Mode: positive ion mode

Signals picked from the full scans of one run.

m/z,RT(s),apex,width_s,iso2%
555.579,1057,2.0e1,4,-
721.718,1057,1.4e1,3,-
745.677,1057,1.3e1,6,-
469.937,1058,3.9e1,11,-
250.187,1058,1.7e1,4,-
778.736,1058,1.2e1,5,-
469.931,1058,3.8e1,9,-
522.508,1058,3.3e1,3,-
693.689,1058,2.7e1,7,-
696.669,1058,2.6e1,5,-
406.337,1058,1.8e1,6,-
644.619,1059,4.2e1,9,-
129.993,1059,3.5e1,9,-
613.547,1059,3.3e1,4,-
802.808,1059,3.2e1,5,-
567.565,1059,2.8e1,3,-
625.665,1059,2.6e1,4,-
326.887,1059,2.4e1,6,-
945.848,1059,1.6e1,3,-
631.592,1059,3.3e1,5,-
533.478,1059,2.1e1,11,-
102.092,1059,1.9e1,6,-
579.577,1060,3.5e1,5,-
102.096,1060,2.3e1,8,-
1074.761,1060,1.6e1,3,-
446.898,1060,1.0e1,6,-
621.620,1060,4.8e1,7,-
666.670,1060,4.1e1,5,-
623.637,1060,3.7e1,9,-
686.663,1060,3.6e1,6,-
561.523,1060,3.0e1,7,-
401.945,1060,2.8e1,7,-
1006.789,1060,1.9e1,6,-
527.542,1060,1.7e1,5,-
702.867,1061,4.5e1,6,-
563.541,1061,3.8e1,4,-
682.672,1061,3.0e1,4,-
712.651,1061,2.3e1,4,-
750.776,1061,1.8e1,4,-
740.712,1061,1.7e1,3,-
690.690,1061,4.0e1,5,-
718.714,1061,3.7e1,5,-
551.536,1061,3.5e1,15,-
537.919,1061,2.7e1,8,-
611.646,1061,2.5e1,4,-
242.938,1061,1.6e1,8,-
562.534,1062,4.1e1,7,-
722.705,1062,3.7e1,3,-
700.666,1062,2.9e1,5,-
710.665,1062,2.2e1,5,-
528.552,1062,1.8e1,5,-
443.350,1062,1.2e1,6,-
510.515,1062,3.3e1,8,-
670.620,1062,2.6e1,3,-
547.501,1062,2.4e1,7,-
717.690,1062,1.8e1,4,-
603.562,1063,4.2e1,6,-
589.554,1063,4.1e1,8,-
550.534,1063,4.0e1,5,-
644.611,1063,3.9e1,6,-
526.549,1063,3.5e1,7,-
637.648,1063,3.5e1,11,-
672.650,1063,2.5e1,4,-
541.570,1063,1.9e1,8,-
406.349,1063,1.6e1,6,-
616.595,1063,4.4e1,5,-
577.563,1063,3.9e1,6,-
524.517,1063,3.7e1,8,-
575.540,1063,3.6e1,7,-
573.521,1063,2.5e1,8,-
534.499,1064,2.7e1,4,-
545.482,1064,2.0e1,6,-
626.565,1064,1.8e1,3,-
479.426,1064,1.6e1,3,-
619.606,1064,4.6e1,9,-
536.523,1064,4.2e1,3,-
638.663,1064,3.9e1,5,-
540.557,1064,3.8e1,9,-
611.528,1064,2.7e1,5,-
520.499,1064,2.4e1,3,-
517.444,1064,1.9e1,5,-
761.776,1064,1.1e1,4,-
617.590,1065,4.4e1,9,-
660.638,1065,4.0e1,5,-
693.687,1065,3.5e1,3,-
659.650,1065,3.1e1,3,-
630.604,1065,4.8e1,14,-
676.679,1065,4.8e1,6,-
538.543,1065,4.5e1,6,-
273.175,1065,3.7e1,3,-
629.586,1065,3.1e1,7,-
542.581,1065,1.9e1,2,-
576.549,1066,4.8e1,5,-
567.564,1066,4.4e1,5,-
635.641,1066,4.4e1,4,-
690.675,1066,4.2e1,3,-
581.580,1066,4.0e1,5,-
598.840,1066,1.1e1,6,-
534.507,1066,4.8e1,3,-
582.588,1066,4.5e1,3,-
